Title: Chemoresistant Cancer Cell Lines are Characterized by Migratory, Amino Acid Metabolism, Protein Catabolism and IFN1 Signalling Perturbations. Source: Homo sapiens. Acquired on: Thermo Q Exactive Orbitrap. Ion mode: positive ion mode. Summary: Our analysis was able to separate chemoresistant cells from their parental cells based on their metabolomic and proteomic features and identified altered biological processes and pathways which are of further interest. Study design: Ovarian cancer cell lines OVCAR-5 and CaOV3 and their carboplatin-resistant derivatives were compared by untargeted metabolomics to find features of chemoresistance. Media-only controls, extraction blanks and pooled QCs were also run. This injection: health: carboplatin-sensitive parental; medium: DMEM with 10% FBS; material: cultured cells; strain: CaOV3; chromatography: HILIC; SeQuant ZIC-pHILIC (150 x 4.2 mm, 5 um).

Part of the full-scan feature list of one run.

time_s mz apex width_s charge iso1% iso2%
433 123.0480 6.1e6 6 - - -
433 123.0713 4.1e6 6 - - -
433 199.9882 2.9e6 5 - - -
433 226.0039 2.3e6 5 - - -
433 139.0980 1.9e6 6 - - -
433 470.1050 1.8e6 6 - - -
433 187.0968 1.3e6 19 - - -
434 152.0499 3.2e6 9 - - -
434 206.0485 1.9e6 9 - - -
434 246.1486 1.6e6 6 - - -
434 785.5868 1.0e6 25 - - -
434 813.6154 9.9e5 12 - - -
435 197.1035 4.3e6 10 - - -
435 154.0864 1.7e6 9 - - -
435 579.9686 1.5e6 28 - - -
435 250.0935 1.4e6 10 - - -
435 789.6167 1.4e6 25 - - -
435 202.1804 1.4e6 15 - - -
435 170.0929 1.2e6 6 - - -
435 232.2475 9.6e5 5 - - -
436 229.1183 3.3e6 9 - - -
436 130.0864 2.5e6 11 - - -
436 146.0813 2.2e6 7 - - -
436 237.0869 1.5e6 5 - - -
436 772.6207 1.1e6 19 - - -
436 704.5214 9.7e5 21 - - -
437 176.0378 6.5e6 12 - - -
437 813.6832 2.0e6 25 - - -
437 706.5349 1.7e6 9 1 57 -
437 116.0708 1.6e6 17 - - -
437 180.0449 1.5e6 9 - - -
438 224.0224 6.4e6 11 - - -
438 297.0902 3.0e6 14 - - -
438 599.4015 2.6e6 37 - - -
438 704.5771 1.8e6 18 - - -
438 254.1022 1.2e6 10 - - -
438 144.9765 1.2e6 7 - - -
438 212.0858 9.5e5 7 - - -
439 190.0711 1.5e6 9 - - -
439 176.0713 1.4e6 12 - - -
439 1097.9962 1.3e6 14 - - -
440 808.2330 1.2e6 15 1 49 -
440 114.0374 1.2e6 12 - - -
441 519.0390 4.3e6 12 - - -
441 733.5567 3.5e6 29 - - -
441 206.0927 2.0e6 9 - - -
441 621.9858 1.7e6 18 - - -
441 114.0303 1.7e6 11 - - -
441 972.1544 1.3e6 10 1 98 97
442 517.0405 6.7e6 12 - - -
442 128.0424 4.2e6 12 - - -
442 520.0397 3.5e6 15 1 40 44
442 747.6076 1.6e6 19 - - -
442 160.0363 1.5e6 12 - - -
443 518.0429 5.5e6 15 - - -
443 206.9960 2.9e6 11 - - -
443 667.2131 1.4e6 12 - - -
443 808.5823 9.4e5 16 - - -
443 788.6125 2.8e6 27 - - -
443 619.9875 1.7e6 20 - - -
443 232.2464 1.5e6 7 - - -
443 1098.9986 1.4e6 15 - - -
443 479.1108 1.1e6 18 - - -
443 933.2247 1.1e6 12 - - -
445 269.1382 1.8e6 9 - - -
445 114.0915 1.3e6 26 - - -
445 622.9913 9.3e5 5 - - -
446 232.1154 2.1e6 10 - - -
446 784.5827 1.9e6 30 - - -
446 200.0378 1.1e6 15 - - -
447 214.0909 3.0e6 26 - - -
447 302.1236 1.8e6 17 - - -
448 112.0871 3.1e6 18 - - -
448 233.1133 2.7e6 18 - - -
448 147.0766 1.7e6 15 - - -
448 383.2178 1.4e6 26 - - -
448 227.1029 1.2e6 27 - - -
449 787.6035 4.2e6 25 - - -
449 341.7639 1.6e6 17 - - -
449 188.0919 1.4e6 11 - - -
449 132.9649 1.2e6 13 - - -
449 113.0711 1.0e6 7 - - -
450 373.2331 3.2e6 34 - - -
450 140.0820 2.4e6 9 - - -
450 581.9674 1.6e6 29 - - -
450 387.2492 1.2e6 22 - - -
451 734.5642 2.0e6 29 - - -
451 130.9667 2.0e6 25 - - -
451 595.6403 1.9e6 14 - - -
451 158.0814 1.7e6 25 - - -
451 814.6262 1.4e6 26 - - -
451 104.0708 1.4e6 18 - - -
451 276.1960 1.1e6 25 - - -
451 203.1027 1.0e6 8 - - -
451 324.0917 1.0e6 15 - - -
451 176.0918 9.7e5 20 - - -
452 504.7096 6.1e6 15 - - -
452 171.1129 5.4e6 26 - - -
452 154.0500 3.3e6 11 - - -
452 246.1144 2.1e6 18 - - -
452 244.1545 1.5e6 8 - - -
452 90.0550 1.2e6 25 - - -
452 682.5735 1.0e6 9 - - -
452 680.5725 9.5e5 7 - - -
452 814.6917 9.4e5 19 - - -
453 233.0923 2.4e6 12 - - -
453 162.9846 1.1e6 23 - - -
453 130.1592 9.9e5 14 - - -
453 213.0990 5.2e6 27 - - -
453 591.6441 2.4e6 15 - - -
453 144.9941 1.5e6 7 - - -
453 195.0763 1.4e6 8 - - -
453 718.5746 1.2e6 25 - - -
454 593.6423 3.3e6 10 - - -
454 500.7130 2.7e6 16 - - -
454 232.2439 1.7e6 11 - - -
454 589.6461 1.4e6 7 - - -
455 502.7117 6.5e6 15 - - -
455 506.7079 2.5e6 15 - - -
455 196.8843 1.0e6 13 - - -
455 120.0444 9.7e5 4 - - -
456 146.0272 4.0e6 13 - - -
456 121.0397 2.0e6 12 - - -
456 220.1402 1.4e6 6 - - -
456 782.5666 1.2e6 25 - - -
456 265.1759 1.2e6 7 - - -
456 238.9147 1.1e6 12 - - -
456 154.0611 9.9e5 5 - - -
457 139.0504 3.8e6 12 - - -
457 141.1136 2.0e6 22 - - -
457 195.0822 1.3e6 11 - - -
457 166.0864 1.2e6 11 - - -
457 194.1179 1.0e6 10 - - -
458 228.0870 1.8e6 22 - - -
458 306.1278 1.5e6 14 - - -
458 372.7513 1.1e6 14 - - -
458 284.2947 1.0e6 5 - - -
458 258.0741 9.7e5 9 - - -
459 196.0779 5.7e6 15 - - -
459 274.0548 5.5e6 11 - - -
459 311.0737 4.4e6 12 - - -
459 234.0771 1.9e6 23 - - -
459 243.1031 1.6e6 8 - - -
459 414.7810 1.4e6 11 - - -
459 184.0971 1.3e6 15 - - -
460 396.1810 2.0e6 11 - - -
460 232.0650 1.9e6 17 - - -
460 416.7788 1.3e6 10 - - -
461 273.0587 1.5e6 8 - - -
461 151.0975 1.4e6 9 - - -
461 324.8257 1.2e6 14 - - -
461 530.1850 9.9e5 11 - - -
462 475.3264 1.9e6 20 - - -
462 138.0547 1.7e6 8 - - -
462 219.0800 1.3e6 12 - - -
462 199.0910 1.3e6 8 - - -
463 170.1432 4.8e6 6 - - -
463 285.8168 1.3e6 14 - - -
463 209.1031 1.2e6 19 - - -
463 124.0758 7.2e6 13 - - -
463 137.0460 4.7e6 16 - - -
463 705.2246 1.7e6 17 - - -
463 286.1037 1.3e6 8 - - -
464 232.0585 2.7e6 17 - - -
464 302.0388 2.2e6 14 - - -
464 364.9632 2.2e6 16 - - -
464 106.0652 1.7e6 15 - - -
464 118.0652 1.6e6 5 - - -
464 543.8251 1.5e6 8 - - -
464 171.0697 1.3e6 7 - - -
465 232.1986 4.0e6 5 - - -
465 171.2102 2.6e6 9 - - -
465 168.9638 2.3e6 7 - - -
465 327.8467 1.6e6 24 - - -
465 310.1289 1.1e6 16 - - -
466 180.1023 1.9e6 15 - - -
466 92.0582 1.3e6 28 - - -
467 452.8935 6.3e6 15 - - -
467 365.9584 3.2e6 15 - - -
467 454.8914 3.0e6 18 - - -
467 541.8263 2.3e6 16 - - -
467 388.9723 1.3e6 5 - - -
468 450.8952 5.2e6 15 - - -
468 616.4061 3.6e6 15 - - -
468 123.0677 1.0e6 12 - - -
469 170.1355 3.6e6 6 - - -
470 170.1140 5.3e6 9 - - -
470 232.2060 4.1e6 3 - - -
470 300.0402 3.6e6 16 - - -
470 232.2403 3.2e6 9 - - -
470 139.0867 2.7e6 7 - - -
470 397.2521 2.2e6 11 - - -
470 701.4917 2.0e6 5 - - -
470 414.7796 1.6e6 8 - - -
472 100.1123 2.6e6 20 - - -
472 463.3015 1.6e6 5 - - -
473 615.4036 7.2e6 31 - - -
473 85.0257 2.6e6 15 - - -
473 173.0809 4.7e6 14 - - -
473 230.3742 3.7e6 4 - - -
